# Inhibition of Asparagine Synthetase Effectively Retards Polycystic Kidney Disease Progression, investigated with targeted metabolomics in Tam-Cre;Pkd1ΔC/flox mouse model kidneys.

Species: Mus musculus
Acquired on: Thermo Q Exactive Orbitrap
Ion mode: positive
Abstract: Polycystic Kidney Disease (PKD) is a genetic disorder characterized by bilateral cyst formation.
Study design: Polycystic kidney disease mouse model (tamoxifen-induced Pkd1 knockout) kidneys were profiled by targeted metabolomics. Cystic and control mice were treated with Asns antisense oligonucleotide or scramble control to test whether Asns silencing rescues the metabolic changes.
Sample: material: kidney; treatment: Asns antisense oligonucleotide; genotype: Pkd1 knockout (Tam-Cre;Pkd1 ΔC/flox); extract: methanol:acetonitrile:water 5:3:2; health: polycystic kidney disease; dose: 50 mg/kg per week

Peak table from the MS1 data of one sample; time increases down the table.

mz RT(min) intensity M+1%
68.993 0.02 2.9e5 -
159.969 0.02 1.3e6 -
154.990 0.02 1.3e6 5
77.999 0.02 6.0e5 -
112.528 0.02 4.7e5 -
88.509 0.02 4.6e5 -
89.008 0.02 2.4e5 -
109.023 0.02 2.2e5 -
287.889 0.02 2.2e5 -
139.963 0.02 1.9e5 -
180.990 0.02 1.9e5 -
138.480 0.02 1.1e5 -
131.974 0.03 6.5e5 -
98.014 0.03 5.1e5 -
105.520 0.03 1.9e5 -
112.520 0.03 8.2e4 -
112.967 0.03 6.8e4 -
97.515 0.03 7.9e5 -
143.959 0.04 1.0e5 -
100.014 0.04 1.8e5 -
112.528 0.05 4.8e5 -
108.015 0.05 7.6e4 -
97.515 0.06 8.8e5 -
118.528 0.06 6.0e5 -
126.972 0.06 2.2e5 -
111.969 0.06 1.5e5 -
140.962 0.06 8.3e4 -
119.029 0.06 6.9e4 -
110.522 0.06 3.4e5 -
68.993 0.06 2.7e5 -
282.910 0.06 1.2e5 -
87.004 0.07 7.4e5 -
90.507 0.07 5.2e5 -
115.964 0.07 2.0e5 -
105.016 0.07 8.0e4 -
100.014 0.07 1.8e5 -
167.999 0.07 1.7e5 -
108.518 0.08 1.3e5 -
98.514 0.13 7.5e4 -
111.020 0.14 1.6e6 -
98.510 0.14 7.0e4 -
158.961 0.18 1.3e6 -
111.020 0.19 1.4e6 -
99.014 0.22 4.1e5 -
113.528 0.24 1.1e5 -
74.096 0.25 6.0e5 -
99.014 0.28 3.8e5 -
90.507 0.34 3.7e5 -
186.956 0.40 6.7e5 4
99.014 0.40 3.4e5 -
110.020 0.47 1.1e6 -
254.949 0.47 7.9e4 -
100.014 0.49 1.3e5 -
110.522 0.50 1.1e5 -
148.977 0.52 2.3e5 -
149.956 0.53 1.3e5 -
118.086 0.53 3.6e5 -
114.972 0.53 1.7e5 -
236.939 0.53 1.4e5 -
156.966 0.53 1.4e5 -
176.972 0.53 4.7e5 -
303.884 0.53 1.3e5 -
275.889 0.53 7.1e4 -
186.956 0.55 8.0e5 -
204.967 0.55 1.0e5 -
83.536 0.56 1.2e6 -
186.105 0.57 1.1e5 -
250.961 0.57 2.2e5 -
202.635 0.57 7.5e4 -
233.624 0.57 6.7e4 -
169.046 0.57 6.0e5 18
184.986 0.57 4.8e5 -
308.218 0.57 2.6e5 -
170.445 0.57 2.5e5 -
103.543 0.57 1.7e5 -
242.629 0.57 1.7e5 -
194.124 0.57 1.4e5 39
178.108 0.57 1.3e5 -
255.163 0.57 8.2e4 -
234.113 0.57 7.8e4 -
85.089 0.57 7.1e4 -
207.111 0.58 7.2e5 19
124.041 0.58 4.1e5 -
170.041 0.58 3.4e5 -
244.947 0.58 3.3e5 -
95.546 0.58 2.4e5 -
251.160 0.58 2.3e5 26
242.623 0.58 1.8e5 -
233.618 0.58 1.6e5 -
250.627 0.58 1.6e5 -
261.005 0.58 1.6e5 -
207.116 0.58 1.6e5 -
191.116 0.58 1.4e5 -
92.541 0.58 1.4e5 -
90.047 0.58 1.0e5 -
260.142 0.58 9.3e4 -
191.091 0.58 9.0e4 -
257.635 0.58 8.1e4 -
299.964 0.58 6.9e4 -
74.033 0.58 9.9e5 -
103.552 0.58 3.7e5 -
173.626 0.58 3.1e5 -
298.187 0.58 2.7e5 -
139.527 0.58 2.3e5 -
97.055 0.58 2.2e5 -
142.590 0.58 2.0e5 -
82.039 0.58 1.4e5 -
90.045 0.58 1.3e5 -
103.548 0.58 1.3e5 -
103.561 0.58 1.2e5 -
93.602 0.58 8.0e4 -
284.172 0.58 7.9e4 -
283.026 0.58 7.4e4 -
100.025 0.59 1.1e6 15
89.545 0.59 1.0e6 -
223.989 0.59 9.3e5 18
169.046 0.59 8.3e5 13
149.597 0.59 8.0e5 -
72.028 0.59 7.5e5 -
84.038 0.59 7.5e5 -
129.139 0.59 7.4e5 -
91.045 0.59 7.2e5 -
82.014 0.59 7.1e5 11
141.051 0.59 6.1e5 12
111.010 0.59 5.9e5 -
92.040 0.59 5.5e5 -
242.648 0.59 5.4e5 24
103.053 0.59 4.4e5 -
112.112 0.59 4.3e5 -
189.115 0.59 4.2e5 21
97.053 0.59 3.8e5 -
168.051 0.59 3.6e5 -
272.942 0.59 3.6e5 -
156.593 0.59 3.1e5 17
72.081 0.59 3.0e5 -
175.119 0.59 3.0e5 -
85.045 0.59 3.0e5 -
192.124 0.59 2.8e5 -
203.467 0.59 2.6e5 43
255.939 0.59 2.5e5 -
139.098 0.59 2.2e5 -
71.531 0.59 2.0e5 -
218.984 0.59 2.0e5 -
204.134 0.59 1.9e5 -
112.087 0.59 1.8e5 -
118.035 0.59 1.6e5 -
129.576 0.59 1.6e5 -
103.051 0.59 1.5e5 -
234.145 0.59 1.4e5 -
75.032 0.59 1.4e5 -
138.108 0.59 1.4e5 -
126.595 0.59 1.3e5 -
326.685 0.59 1.3e5 -
284.021 0.59 1.2e5 -
256.468 0.59 1.2e5 -
142.035 0.59 1.2e5 -
227.945 0.59 1.1e5 -
304.697 0.59 1.1e5 -
185.103 0.59 1.0e5 -
98.035 0.59 1.0e5 -
283.169 0.59 9.8e4 -
309.974 0.59 9.7e4 -
165.051 0.59 9.0e4 -
160.181 0.59 8.4e4 -
99.034 0.59 7.9e4 -
150.099 0.59 7.7e4 -
180.621 0.59 7.6e4 -
195.025 0.59 7.5e4 -
195.627 0.59 7.3e4 -
257.130 0.59 7.3e4 -
275.208 0.59 7.1e4 -
136.008 0.59 7.0e4 -
91.543 0.59 1.0e6 -
126.103 0.59 9.5e5 -
71.529 0.59 7.4e5 -
65.073 0.59 5.3e5 -
91.028 0.59 4.2e5 -
218.126 0.59 4.2e5 27
314.104 0.59 3.3e5 -
325.089 0.59 3.2e5 -
97.552 0.59 3.1e5 -
103.055 0.59 2.7e5 -
188.613 0.59 2.4e5 -
110.542 0.59 2.4e5 -
232.140 0.59 2.1e5 -
215.103 0.59 1.8e5 -
214.106 0.59 1.8e5 -
109.561 0.59 1.7e5 -
129.594 0.59 1.5e5 -
164.067 0.59 1.4e5 -
78.037 0.59 1.3e5 -
114.073 0.59 1.3e5 -
166.114 0.59 1.3e5 -
82.022 0.59 1.3e5 -
187.642 0.59 1.2e5 -
218.150 0.59 1.2e5 -
234.181 0.59 1.2e5 -
351.626 0.59 1.1e5 -
93.039 0.59 1.0e5 -
286.958 0.59 9.8e4 -
216.140 0.59 8.9e4 -
258.145 0.59 8.5e4 -
192.111 0.59 8.4e4 -
282.031 0.59 8.4e4 -
271.451 0.59 6.9e4 -
102.034 0.60 1.3e6 -
146.081 0.60 1.3e6 -
79.018 0.60 1.2e6 -
84.081 0.60 1.0e6 -
70.013 0.60 9.9e5 -
123.594 0.60 7.1e5 -
99.531 0.60 7.0e5 -
298.097 0.60 6.6e5 -
143.997 0.60 5.0e5 -
325.161 0.60 3.3e5 -
212.103 0.60 3.0e5 -
163.108 0.60 2.6e5 -
166.071 0.60 2.5e5 -
104.542 0.60 2.3e5 -
163.084 0.60 2.3e5 -
88.023 0.60 2.2e5 -
89.108 0.60 2.0e5 -
146.583 0.60 1.8e5 -
92.523 0.60 1.7e5 -
84.960 0.60 1.6e5 -
229.155 0.60 1.6e5 -
115.087 0.60 1.6e5 -
137.076 0.60 1.5e5 -
204.585 0.60 1.5e5 -
202.629 0.60 1.5e5 -
227.114 0.60 1.4e5 -
248.161 0.60 1.1e5 -
213.098 0.60 1.0e5 -
276.155 0.60 9.0e4 -
244.129 0.60 7.9e4 -
133.097 0.60 1.2e6 -
167.013 0.60 9.3e5 -
161.128 0.60 9.0e5 -
121.069 0.60 7.3e5 -
203.223 0.60 6.4e5 -
215.088 0.60 6.3e5 -
239.967 0.60 5.1e5 -
116.071 0.60 3.5e5 -
257.977 0.60 2.9e5 -
279.155 0.60 2.6e5 -
129.102 0.60 2.1e5 -
241.130 0.60 2.0e5 -
114.061 0.60 1.5e5 -
111.039 0.60 1.4e5 -
216.951 0.60 1.3e5 -
148.110 0.60 1.3e5 -
149.953 0.60 1.2e5 -
293.171 0.60 1.0e5 -
192.976 0.60 7.0e4 -
237.070 0.61 3.5e5 -
176.116 0.61 1.9e5 -
204.957 0.61 1.2e6 -
340.932 0.61 9.9e5 -
158.165 0.61 7.1e5 -
331.148 0.61 6.8e5 -
288.918 0.61 6.6e5 -
476.907 0.61 5.7e5 -
220.934 0.61 4.4e5 -
274.942 0.61 2.7e5 -
288.922 0.61 2.2e5 -
273.945 0.61 1.4e5 -
832.819 0.61 1.4e5 -
169.095 0.62 1.4e6 6
355.155 0.62 1.4e6 16
408.919 0.62 7.3e5 -
170.092 0.62 7.3e5 -
544.894 0.62 4.1e5 -
356.905 0.62 3.7e5 -
424.893 0.62 3.5e5 -
320.218 0.62 3.2e5 -
560.868 0.62 3.2e5 -
492.881 0.62 3.2e5 -
353.130 0.62 3.2e5 -
246.181 0.62 3.2e5 -
612.882 0.62 3.0e5 -
680.869 0.62 2.7e5 -
628.856 0.62 2.6e5 -
696.844 0.62 2.0e5 -
576.843 0.62 1.9e5 -
440.869 0.62 1.8e5 -
421.117 0.62 1.7e5 -
644.831 0.62 1.6e5 -
508.855 0.62 1.5e5 -
155.079 0.62 1.5e5 -
304.895 0.62 1.4e5 -
372.882 0.62 1.2e5 -
183.110 0.62 1.0e5 -
327.052 0.62 9.1e5 -
205.155 0.62 8.6e5 -
178.059 0.62 7.7e5 -
200.041 0.62 6.1e5 -
343.025 0.62 5.0e5 -
395.039 0.62 4.5e5 -
463.026 0.62 4.5e5 -
531.014 0.62 4.4e5 -
599.001 0.62 3.5e5 -
411.013 0.62 2.6e5 -
177.061 0.62 2.6e5 -
546.988 0.62 2.5e5 -
614.975 0.62 2.3e5 -
336.015 0.62 2.2e5 -
608.869 0.62 2.2e5 -
750.951 0.62 1.9e5 -
268.028 0.62 1.8e5 -
404.003 0.62 1.2e5 -
313.036 0.62 1.1e5 -
489.104 0.62 1.0e5 -
715.829 0.62 9.8e4 -
122.058 0.62 9.0e4 -
702.864 0.62 1.3e6 12
219.083 0.62 1.1e6 -
854.813 0.62 9.8e5 15
770.851 0.62 7.8e5 14
207.051 0.62 6.5e5 -
692.831 0.62 6.1e5 -
726.825 0.62 6.0e5 34
838.838 0.62 5.5e5 -
922.800 0.62 5.1e5 -
684.844 0.62 4.9e5 -
658.837 0.62 4.6e5 36
794.812 0.62 3.9e5 -
828.806 0.62 3.8e5 -
752.831 0.62 3.5e5 -
216.015 0.62 3.0e5 -
479.000 0.62 2.8e5 -
676.857 0.62 2.6e5 -
275.038 0.62 2.6e5 -
491.033 0.62 2.5e5 -
266.120 0.62 2.5e5 -
912.768 0.62 2.2e5 -
642.863 0.62 2.1e5 -
820.818 0.62 2.0e5 -
211.142 0.62 2.0e5 -
365.193 0.62 1.9e5 -
682.963 0.62 1.8e5 -
888.806 0.62 1.7e5 -
744.844 0.62 1.6e5 -
192.074 0.62 1.5e5 -
108.949 0.62 1.4e5 -
351.989 0.62 1.4e5 -
311.117 0.62 1.2e5 -
539.978 0.62 1.2e5 -
347.122 0.62 1.2e5 -
194.033 0.62 1.1e5 -
369.103 0.62 1.1e5 -
83.022 0.62 8.7e4 -
193.131 0.62 8.6e4 -
140.068 0.62 7.9e4 -
190.912 0.63 1.6e6 -
802.799 0.63 1.5e6 15
274.873 0.63 1.4e6 -
786.825 0.63 1.4e6 16
197.101 0.63 1.2e6 -
478.836 0.63 1.1e6 -
750.786 0.63 1.1e6 22
410.848 0.63 1.0e6 -
133.060 0.63 9.7e5 -
682.798 0.63 9.7e5 -
870.786 0.63 9.3e5 -
546.823 0.63 9.1e5 -
818.773 0.63 8.5e5 28
124.923 0.63 6.6e5 -
886.761 0.63 6.4e5 -
768.805 0.63 5.5e5 32
342.861 0.63 5.5e5 -
938.774 0.63 5.4e5 -
700.818 0.63 5.3e5 -
235.057 0.63 5.2e5 -
810.786 0.63 4.7e5 -
760.818 0.63 4.6e5 -
836.793 0.63 4.3e5 -
632.830 0.63 4.3e5 -
708.805 0.63 4.2e5 -
742.799 0.63 4.0e5 50
674.811 0.63 4.0e5 -
355.058 0.63 3.8e5 -
213.075 0.63 3.8e5 -
954.748 0.63 3.6e5 -
844.780 0.63 3.4e5 -
776.792 0.63 3.3e5 -
766.760 0.63 3.2e5 -
698.772 0.63 3.1e5 -
906.826 0.63 3.0e5 -
209.129 0.63 2.9e5 -
878.773 0.63 2.9e5 -
862.799 0.63 2.8e5 -
287.070 0.63 2.8e5 -
371.031 0.63 2.7e5 -
328.885 0.63 2.7e5 -
902.734 0.63 2.6e5 -
904.780 0.63 2.6e5 -
192.910 0.63 2.5e5 -
616.856 0.63 2.5e5 -
896.793 0.63 2.5e5 -
260.197 0.63 2.5e5 -
